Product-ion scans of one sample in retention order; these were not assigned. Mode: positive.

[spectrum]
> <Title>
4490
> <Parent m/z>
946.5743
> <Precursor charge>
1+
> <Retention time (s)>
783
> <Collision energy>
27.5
|m/z|RelativeIntensity|
|-----|-----|
|146.982|100|
|627.532|87|
|751.529|45|
|810.597|43|
|86.097|43|
|91.949|37|
|605.552|33|
|91.955|13|
|598.541|7|
|939.243|7|
|112.101|5|

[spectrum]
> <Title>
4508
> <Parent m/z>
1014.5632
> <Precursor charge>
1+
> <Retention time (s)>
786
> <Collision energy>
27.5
|m/z|RelativeIntensity|
|-----|-----|
|627.532|100|
|146.982|97|
|810.604|93|
|751.526|63|
|86.097|47|
|91.951|44|
|605.548|19|
|696.309|13|
|431.844|12|
|288.216|12|
|268.221|11|
|331.203|11|
|177.976|11|
|207.907|10|

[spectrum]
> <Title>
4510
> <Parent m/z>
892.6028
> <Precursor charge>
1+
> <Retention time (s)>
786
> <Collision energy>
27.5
|m/z|RelativeIntensity|
|-----|-----|
|146.982|100|
|627.536|84|
|91.952|40|
|810.594|33|
|86.097|32|
|751.521|26|
|605.550|22|
|184.074|18|
|651.592|17|
|775.576|15|
|781.420|10|
|178.199|9|
|456.203|9|
|100.020|8|
|309.290|8|

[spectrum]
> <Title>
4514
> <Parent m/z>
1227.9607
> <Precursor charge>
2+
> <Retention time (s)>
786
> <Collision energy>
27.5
|m/z|RelativeIntensity|
|-----|-----|
|650.591|100|
|774.584|84|
|833.663|37|
|651.594|29|
|775.587|27|
|810.598|26|
|627.535|26|
|834.661|23|
|2387.295|21|
|1058.643|19|
|1948.549|19|
|410.481|14|
|190.171|12|
|249.359|11|
|169.803|9|

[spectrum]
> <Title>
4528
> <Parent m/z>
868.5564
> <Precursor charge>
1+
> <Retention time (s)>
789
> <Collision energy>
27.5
|m/z|RelativeIntensity|
|-----|-----|
|146.982|100|
|627.536|71|
|91.952|51|
|810.590|44|
|751.518|37|
|86.097|31|
|605.549|28|
|184.074|26|
|580.488|15|
|106.926|14|
|234.022|14|
|432.475|14|
|268.808|13|
|135.126|12|
|75.962|10|

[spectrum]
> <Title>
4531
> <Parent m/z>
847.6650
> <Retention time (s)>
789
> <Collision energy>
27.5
|m/z|RelativeIntensity|
|-----|-----|
|184.074|100|
|91.949|28|
|91.954|26|
|799.533|16|
|518.914|16|
|525.138|13|
|125.063|13|
|64.956|11|
|67.942|11|

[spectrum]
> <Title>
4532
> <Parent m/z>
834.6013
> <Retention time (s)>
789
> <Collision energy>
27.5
|m/z|RelativeIntensity|
|-----|-----|
|651.591|100|
|146.982|28|
|775.585|27|
|86.097|27|
|184.074|24|
|650.588|14|

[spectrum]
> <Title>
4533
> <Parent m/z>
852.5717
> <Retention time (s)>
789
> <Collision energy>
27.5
|m/z|RelativeIntensity|
|-----|-----|
|184.074|100|
|146.982|32|
|91.950|17|
|86.097|13|
|162.957|10|
|725.510|9|
|784.581|7|
|185.077|7|
|601.512|6|
|627.828|6|
|228.766|5|

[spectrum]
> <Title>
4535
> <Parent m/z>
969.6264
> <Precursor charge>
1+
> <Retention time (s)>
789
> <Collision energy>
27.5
|m/z|RelativeIntensity|
|-----|-----|
|650.587|100|
|774.571|43|
|86.097|28|
|91.949|25|
|91.954|17|
|199.133|14|
|146.981|14|
|521.793|13|
|223.022|12|
|670.601|12|
|224.039|11|
|106.932|11|
|83.022|10|

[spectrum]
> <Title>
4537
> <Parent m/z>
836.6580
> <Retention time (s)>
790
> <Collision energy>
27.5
|m/z|RelativeIntensity|
|-----|-----|
|184.074|100|
|146.982|79|
|653.548|35|
|86.097|30|
|631.570|13|
|777.545|10|

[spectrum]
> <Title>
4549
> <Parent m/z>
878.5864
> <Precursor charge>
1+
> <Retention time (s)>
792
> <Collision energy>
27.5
|m/z|RelativeIntensity|
|-----|-----|
|146.982|100|
|627.534|75|
|751.526|34|
|86.097|31|
|810.599|30|
|605.552|25|
|91.952|6|

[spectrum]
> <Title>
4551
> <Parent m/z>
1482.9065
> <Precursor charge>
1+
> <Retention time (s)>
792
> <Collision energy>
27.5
|m/z|RelativeIntensity|
|-----|-----|
|204.087|100|
|262.253|81|
|186.077|54|
|126.056|27|
|144.066|24|
|138.055|23|
|290.088|16|
|146.982|16|
|612.608|13|
|630.621|11|
|250.253|11|
|466.954|10|
|850.790|10|
|163.058|10|
|434.657|9|
|157.190|8|

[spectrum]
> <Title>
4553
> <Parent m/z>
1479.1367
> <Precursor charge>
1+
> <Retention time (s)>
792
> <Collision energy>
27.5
|m/z|RelativeIntensity|
|-----|-----|
|627.535|100|
|146.982|75|
|751.519|45|
|810.592|42|
|605.550|41|
|1171.766|33|
|453.298|16|
|236.206|15|
|300.061|14|
|178.975|13|

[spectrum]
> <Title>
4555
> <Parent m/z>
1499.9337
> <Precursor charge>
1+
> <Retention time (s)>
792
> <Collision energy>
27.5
|m/z|RelativeIntensity|
|-----|-----|
|204.087|100|
|262.254|68|
|186.077|37|
|144.066|23|
|138.055|16|
|1443.728|14|
|126.055|14|
|280.263|14|
|672.529|14|
|278.984|13|
|327.165|13|
|668.731|12|
|297.268|12|

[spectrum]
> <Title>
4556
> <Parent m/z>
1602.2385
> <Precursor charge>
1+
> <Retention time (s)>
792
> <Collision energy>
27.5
|m/z|RelativeIntensity|
|-----|-----|
|184.074|100|
|853.169|19|
|415.682|17|
|257.246|13|
|203.240|13|
|155.871|11|
|135.545|11|
|205.023|11|
|132.704|10|
|133.176|9|
|119.652|9|
|142.661|9|

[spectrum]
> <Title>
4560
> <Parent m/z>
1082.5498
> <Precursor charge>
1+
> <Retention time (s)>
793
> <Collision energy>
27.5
|m/z|RelativeIntensity|
|-----|-----|
|627.531|100|
|810.593|89|
|146.982|83|
|91.955|64|
|86.097|58|
|751.523|57|
|91.949|54|
|719.507|36|
|297.892|33|
|176.799|32|
|667.154|31|
|315.747|30|
|177.020|28|
|220.789|27|
|193.015|27|
|165.941|26|
|122.148|26|

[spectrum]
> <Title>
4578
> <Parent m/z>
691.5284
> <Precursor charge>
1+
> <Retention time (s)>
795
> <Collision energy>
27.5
|m/z|RelativeIntensity|
|-----|-----|
|691.530|100|
|91.950|14|
|353.246|12|
|339.288|5|
|409.277|5|
|213.915|4|
|372.217|4|

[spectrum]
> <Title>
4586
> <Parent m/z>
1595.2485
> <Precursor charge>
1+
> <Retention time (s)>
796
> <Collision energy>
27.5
|m/z|RelativeIntensity|
|-----|-----|
|624.574|100|
|748.565|79|
|184.074|62|
|519.187|52|
|403.633|43|
|202.380|36|
|188.248|35|
|228.419|35|
|224.607|31|
|167.209|31|
|142.163|30|

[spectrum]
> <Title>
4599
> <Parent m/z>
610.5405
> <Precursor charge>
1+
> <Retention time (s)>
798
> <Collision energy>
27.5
|m/z|RelativeIntensity|
|-----|-----|
|610.542|100|
|91.950|3|
|299.259|2|
|346.336|1|
|131.117|1|
|70.067|1|
|51.966|1|

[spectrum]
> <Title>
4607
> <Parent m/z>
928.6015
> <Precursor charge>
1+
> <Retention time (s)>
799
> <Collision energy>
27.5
|m/z|RelativeIntensity|
|-----|-----|
|677.551|100|
|146.982|44|
|801.537|28|
|86.097|26|
|91.952|24|
|860.616|16|
|429.073|9|
|90.979|6|

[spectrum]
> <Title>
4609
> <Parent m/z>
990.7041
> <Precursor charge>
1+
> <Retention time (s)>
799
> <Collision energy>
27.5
|m/z|RelativeIntensity|
|-----|-----|
|197.081|100|
|91.952|29|
|208.809|9|
|691.986|9|
|373.116|8|
|352.715|8|
|276.818|7|

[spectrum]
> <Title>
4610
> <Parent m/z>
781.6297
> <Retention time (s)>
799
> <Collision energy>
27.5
|m/z|RelativeIntensity|
|-----|-----|
|184.074|100|
|185.077|12|
|146.982|9|
|91.952|9|
|86.097|6|
|781.626|4|
|598.559|4|

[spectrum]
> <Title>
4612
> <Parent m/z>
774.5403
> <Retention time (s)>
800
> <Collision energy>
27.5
|m/z|RelativeIntensity|
|-----|-----|
|184.074|100|
|774.539|84|
|91.949|20|
|167.980|20|
|185.077|14|
|91.955|14|
|185.991|13|
|675.239|8|
|654.871|8|
|132.920|7|
|362.770|7|
|124.938|7|
|470.719|7|
|128.980|7|
|84.980|6|
|270.088|6|
|150.160|6|
|56.899|6|
|67.074|5|
|56.037|5|

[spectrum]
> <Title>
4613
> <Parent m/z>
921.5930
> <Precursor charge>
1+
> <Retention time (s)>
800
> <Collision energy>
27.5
|m/z|RelativeIntensity|
|-----|-----|
|91.949|100|
|146.983|73|
|653.544|45|
|777.540|43|
|260.974|30|
|407.934|30|
|173.895|29|
|772.776|27|
|66.083|23|
|161.199|22|
|108.089|22|
|112.038|22|
|67.014|19|

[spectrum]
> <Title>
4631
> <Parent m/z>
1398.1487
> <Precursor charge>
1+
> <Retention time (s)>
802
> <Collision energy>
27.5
|m/z|RelativeIntensity|
|-----|-----|
|146.983|100|
|627.536|75|
|810.600|45|
|751.522|44|
|605.550|33|
|648.910|9|
|395.796|9|
|343.199|9|

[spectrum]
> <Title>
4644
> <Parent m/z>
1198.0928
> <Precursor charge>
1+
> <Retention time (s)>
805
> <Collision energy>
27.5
|m/z|RelativeIntensity|
|-----|-----|
|610.542|100|

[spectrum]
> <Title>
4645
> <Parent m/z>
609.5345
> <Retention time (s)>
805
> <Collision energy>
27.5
|m/z|RelativeIntensity|
|-----|-----|
|609.536|100|
|91.951|12|
|67.725|4|
|237.833|4|
|136.196|3|
|77.169|3|
|185.704|3|
|85.559|3|
|161.414|3|
|142.285|3|
|231.361|3|
|64.461|3|
|71.407|3|

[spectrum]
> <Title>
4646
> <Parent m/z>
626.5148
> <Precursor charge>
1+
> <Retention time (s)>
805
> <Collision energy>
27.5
|m/z|RelativeIntensity|
|-----|-----|
|262.254|100|
|91.954|42|
|91.948|29|
|280.264|26|
|485.314|18|

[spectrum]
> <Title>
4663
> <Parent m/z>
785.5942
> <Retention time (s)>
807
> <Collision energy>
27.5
|m/z|RelativeIntensity|
|-----|-----|
|184.074|100|

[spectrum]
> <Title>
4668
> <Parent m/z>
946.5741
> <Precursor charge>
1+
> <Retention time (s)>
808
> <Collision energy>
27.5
|m/z|RelativeIntensity|
|-----|-----|
|146.982|100|
|91.950|95|
|627.531|54|
|810.604|36|
|751.529|35|
|656.770|24|
|305.323|23|
|117.884|20|

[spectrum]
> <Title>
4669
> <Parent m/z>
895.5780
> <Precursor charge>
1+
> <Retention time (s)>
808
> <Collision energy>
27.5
|m/z|RelativeIntensity|
|-----|-----|
|91.951|100|
|146.982|58|
|627.536|46|
|722.740|28|
|431.892|26|
|795.749|24|
|251.045|22|
|475.654|21|
|76.082|19|

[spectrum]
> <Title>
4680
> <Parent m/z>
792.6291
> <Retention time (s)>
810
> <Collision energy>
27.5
|m/z|RelativeIntensity|
|-----|-----|
|184.074|100|
|265.272|21|
|264.269|16|
|91.949|6|
|71.086|6|
|266.277|4|
|262.255|4|

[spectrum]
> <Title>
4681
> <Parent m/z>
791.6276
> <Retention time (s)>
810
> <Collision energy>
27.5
|m/z|RelativeIntensity|
|-----|-----|
|264.269|100|
|184.074|98|
|265.273|62|
|185.078|33|
|186.078|22|
|262.253|21|
|263.258|15|
|252.269|12|
|282.279|11|
|91.949|7|
|283.284|6|
|253.272|6|
|86.097|5|
|264.241|4|

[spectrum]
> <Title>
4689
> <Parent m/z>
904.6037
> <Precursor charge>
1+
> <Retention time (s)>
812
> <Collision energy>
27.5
|m/z|RelativeIntensity|
|-----|-----|
|146.982|100|
|653.548|79|
|777.540|39|
|91.951|33|
|86.097|32|
|836.609|28|
|631.562|23|
|827.840|8|
|297.137|7|
|125.931|6|

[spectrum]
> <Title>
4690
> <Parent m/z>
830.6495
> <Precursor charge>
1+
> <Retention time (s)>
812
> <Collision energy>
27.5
|m/z|RelativeIntensity|
|-----|-----|
|830.651|100|
|91.951|3|
|184.074|1|
|146.983|1|
|601.699|1|
|668.582|1|
|468.238|1|
|332.669|1|
|506.571|1|
|538.435|1|
|210.217|1|
|396.699|1|

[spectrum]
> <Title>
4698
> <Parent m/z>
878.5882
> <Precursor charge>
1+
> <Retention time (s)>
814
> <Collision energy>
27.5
|m/z|RelativeIntensity|
|-----|-----|
|146.982|100|
|627.535|74|
|751.522|44|
|86.097|28|
|605.550|26|
|810.589|25|
|91.953|17|
|91.948|8|
|79.969|7|

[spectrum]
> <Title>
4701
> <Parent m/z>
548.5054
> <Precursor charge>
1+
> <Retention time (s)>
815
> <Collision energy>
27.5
|m/z|RelativeIntensity|
|-----|-----|
|91.952|100|
|437.363|49|
|311.290|48|
|111.067|46|
|69.911|35|

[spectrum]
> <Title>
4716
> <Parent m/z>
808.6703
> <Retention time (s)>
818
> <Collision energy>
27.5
|m/z|RelativeIntensity|
|-----|-----|
|184.074|100|
|146.982|50|
|625.569|32|
|86.097|24|
|264.269|19|
|749.566|18|
|91.950|14|
|603.535|10|
|624.570|8|
|262.253|7|
|471.073|5|
|322.095|4|

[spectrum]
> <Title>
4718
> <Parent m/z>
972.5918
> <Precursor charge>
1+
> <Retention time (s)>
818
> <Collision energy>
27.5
|m/z|RelativeIntensity|
|-----|-----|
|653.549|100|
|146.982|93|
|91.950|53|
|777.543|47|
|836.618|30|
|86.097|22|
|348.419|18|
|151.812|16|

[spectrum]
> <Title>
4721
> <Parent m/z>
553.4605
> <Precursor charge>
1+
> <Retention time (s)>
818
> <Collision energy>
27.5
|m/z|RelativeIntensity|
|-----|-----|
|553.459|100|
|91.953|61|
|444.886|28|
|197.108|26|
|350.972|26|
|51.901|20|

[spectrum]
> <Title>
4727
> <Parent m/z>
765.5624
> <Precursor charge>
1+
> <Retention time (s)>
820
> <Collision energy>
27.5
|m/z|RelativeIntensity|
|-----|-----|
|235.091|100|
|709.495|84|
|203.119|68|
|120.081|33|
|91.949|28|
|146.060|25|
|236.097|24|
|184.075|18|
|121.954|17|
|85.052|17|
|259.073|16|
|183.800|15|

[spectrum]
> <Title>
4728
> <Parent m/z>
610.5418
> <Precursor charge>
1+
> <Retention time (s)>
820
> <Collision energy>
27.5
|m/z|RelativeIntensity|
|-----|-----|
|91.950|100|
|610.541|85|
|542.968|39|
|128.218|32|
|174.298|31|
|88.574|28|
|64.759|27|
|86.396|25|
|68.875|25|
|58.579|23|

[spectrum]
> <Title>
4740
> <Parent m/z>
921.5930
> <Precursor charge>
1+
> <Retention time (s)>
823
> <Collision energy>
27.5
|m/z|RelativeIntensity|
|-----|-----|
|146.982|100|
|91.950|69|
|670.608|65|
|653.547|55|
|777.541|37|
|794.590|33|
|836.608|33|
|298.051|29|
|670.302|29|
|222.098|24|
|348.366|23|
|167.857|23|
|75.927|21|

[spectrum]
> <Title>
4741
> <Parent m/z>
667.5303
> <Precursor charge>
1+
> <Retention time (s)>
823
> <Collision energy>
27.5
|m/z|RelativeIntensity|
|-----|-----|
|667.522|100|
|91.949|63|
|91.955|41|
|100.129|29|
|165.206|27|
|214.933|25|
|404.488|24|

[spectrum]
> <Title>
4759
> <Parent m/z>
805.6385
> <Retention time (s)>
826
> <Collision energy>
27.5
|m/z|RelativeIntensity|
|-----|-----|
|805.638|100|
|184.074|20|
|91.953|19|
|622.487|8|
|680.634|7|
|268.187|7|
|427.908|6|

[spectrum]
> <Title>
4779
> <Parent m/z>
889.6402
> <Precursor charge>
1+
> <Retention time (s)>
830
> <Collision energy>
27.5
|m/z|RelativeIntensity|
|-----|-----|
|638.587|100|
|762.580|57|
|86.097|23|
|146.982|20|
|821.645|19|
|91.953|17|
|734.912|6|
|110.994|5|

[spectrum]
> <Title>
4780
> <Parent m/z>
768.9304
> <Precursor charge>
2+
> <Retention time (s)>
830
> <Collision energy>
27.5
|m/z|RelativeIntensity|
|-----|-----|
|1185.804|100|
|352.063|72|
|184.074|39|
|1186.786|18|
|1514.860|8|
|768.934|8|
|982.732|7|
|131.756|6|
|802.661|6|
|242.063|6|
|709.514|4|
|205.209|4|

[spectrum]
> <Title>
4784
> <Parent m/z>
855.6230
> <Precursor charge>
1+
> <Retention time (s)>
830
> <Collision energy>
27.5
|m/z|RelativeIntensity|
|-----|-----|
|91.951|100|
|736.182|28|
|646.822|26|
|570.719|24|
|358.927|23|
|184.073|23|
|798.311|23|
|127.866|22|
|783.847|22|
|225.783|22|
|396.431|21|
|736.326|21|
|657.774|20|
|77.993|19|
|97.042|19|

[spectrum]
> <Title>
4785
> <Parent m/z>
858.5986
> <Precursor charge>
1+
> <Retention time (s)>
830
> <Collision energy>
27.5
|m/z|RelativeIntensity|
|-----|-----|
|222.014|100|
|91.949|25|
|677.549|25|
|86.097|15|
|146.983|15|
|120.966|13|
|124.038|12|
|91.956|12|
|804.481|9|
|414.197|9|
|840.033|8|
|378.333|8|
|182.130|8|
|179.107|8|
|341.323|8|
|116.901|6|
|66.919|6|

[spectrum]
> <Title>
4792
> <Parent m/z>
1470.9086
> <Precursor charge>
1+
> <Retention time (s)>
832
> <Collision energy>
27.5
|m/z|RelativeIntensity|
|-----|-----|
|204.087|100|
|264.269|77|
|186.077|57|
|126.055|26|
|144.066|22|
|138.055|21|
|618.621|14|
|290.088|14|
|168.066|13|
|282.280|9|
|252.270|7|
|600.607|5|

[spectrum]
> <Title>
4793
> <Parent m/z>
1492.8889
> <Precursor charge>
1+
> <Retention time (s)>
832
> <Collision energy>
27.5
|m/z|RelativeIntensity|
|-----|-----|
|1185.800|100|
|982.723|8|

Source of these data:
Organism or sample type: Mus musculus
Mass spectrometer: Thermo Q Exactive Orbitrap
Treatment: vehicle
Material: blood plasma
Medium: high-fat diet
Run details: chromatography: Reversed phase; Thermo Acclaim C30 (150 x 2.1mm,3um); sample source: Plasma; diet: HFD
Dataset: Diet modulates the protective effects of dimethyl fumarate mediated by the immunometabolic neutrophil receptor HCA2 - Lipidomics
